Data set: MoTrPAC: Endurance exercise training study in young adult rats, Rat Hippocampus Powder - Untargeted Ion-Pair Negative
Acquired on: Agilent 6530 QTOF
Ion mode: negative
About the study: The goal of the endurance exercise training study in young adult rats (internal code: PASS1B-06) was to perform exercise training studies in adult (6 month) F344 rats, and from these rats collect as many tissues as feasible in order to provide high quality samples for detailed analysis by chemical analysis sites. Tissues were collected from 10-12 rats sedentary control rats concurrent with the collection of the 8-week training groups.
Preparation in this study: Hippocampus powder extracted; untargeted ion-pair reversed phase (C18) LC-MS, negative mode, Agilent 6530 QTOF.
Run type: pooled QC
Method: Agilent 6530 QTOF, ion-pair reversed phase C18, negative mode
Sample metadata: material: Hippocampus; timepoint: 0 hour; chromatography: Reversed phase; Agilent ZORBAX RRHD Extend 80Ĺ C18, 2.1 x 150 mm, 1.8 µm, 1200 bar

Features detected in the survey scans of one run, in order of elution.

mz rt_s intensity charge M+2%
473.989 417 1.3e3 - -
803.054 417 1.3e3 - -
1188.190 417 1.3e3 - -
1009.065 417 1.2e3 - -
508.102 417 9.8e2 - -
867.093 418 4.1e3 1 25
1031.990 418 3.6e3 1 -
552.044 418 3.1e3 - -
456.018 418 2.9e3 - -
634.047 418 2.6e3 1 -
1015.088 418 2.5e3 1 -
270.932 418 2.2e3 - -
672.002 418 2.1e3 - -
791.099 418 1.8e3 - -
304.981 418 1.8e3 - -
1031.051 418 1.7e3 - -
873.998 418 1.5e3 - -
490.931 418 1.5e3 - -
288.121 418 1.3e3 - -
1097.105 418 1.3e3 - -
1055.066 418 1.3e3 - -
407.007 418 1.1e3 - -
947.951 418 1.1e3 - -
665.987 418 1.1e3 - -
282.998 418 1.1e3 - -
1061.086 418 1.1e3 - -
574.027 419 4.1e3 1 -
903.093 419 3.3e3 1 -
78.960 419 2.7e3 - -
813.976 419 2.3e3 - -
538.025 419 2.1e3 - -
995.053 419 1.6e3 - -
889.074 419 1.5e3 - -
937.027 419 1.5e3 - -
438.956 419 1.2e3 - -
1069.092 419 1.1e3 - -
1039.101 419 1.1e3 - -
553.999 419 1.1e3 - -
210.911 420 2.7e3 - -
589.990 420 2.7e3 1 -
865.160 420 2.2e3 - -
819.996 420 2.1e3 - -
448.112 420 2.0e3 - -
316.098 420 1.9e3 - -
701.987 420 1.9e3 - -
708.004 420 1.5e3 - -
723.970 420 1.3e3 - -
880.019 420 1.3e3 - -
835.956 420 1.2e3 - -
955.974 420 1.2e3 - -
1133.112 420 1.2e3 - -
416.975 420 1.2e3 - -
486.047 420 1.2e3 - -
783.994 420 1.1e3 - -
1143.038 420 1.1e3 - -
941.041 420 1.0e3 - -
1113.059 420 1.0e3 1 -
1007.972 420 9.7e2 - -
1081.931 420 9.6e2 - -
446.098 421 3.2e3 - -
110.986 421 3.0e3 - -
560.009 421 1.9e3 - -
919.058 421 1.7e3 - -
1037.073 421 1.4e3 - -
933.937 421 1.3e3 - -
692.054 421 1.2e3 - -
679.105 421 1.2e3 - -
953.975 421 1.2e3 - -
448.019 421 1.2e3 - -
378.936 421 1.1e3 - -
1053.036 421 1.1e3 - -
1023.050 421 1.1e3 - -
917.974 421 9.9e2 - -
805.978 422 1.9e3 - -
804.056 422 1.6e3 - -
1171.047 422 1.2e3 - -
1129.024 422 1.2e3 - -
1119.100 422 9.8e2 - -
987.047 422 9.4e2 - -
550.113 423 4.2e3 - -
229.012 423 3.7e3 - -
96.970 423 1.8e3 - -
1037.932 423 1.4e3 - -
362.990 423 1.2e3 - -
826.034 423 9.7e2 - -
496.964 423 9.5e2 - -
596.010 424 2.0e3 - -
1051.950 424 1.8e3 - -
572.094 424 1.4e3 - -
672.260 426 2.0e3 - -
914.102 428 2.8e3 - -
991.166 428 2.0e3 - -
1050.011 428 1.2e3 - -
1108.118 428 1.1e3 - -
928.119 428 9.5e2 - -
468.130 429 2.5e3 - -
906.135 429 2.5e3 1 -
818.059 429 2.3e3 - -
328.938 429 2.3e3 - -
832.102 429 2.2e3 - -
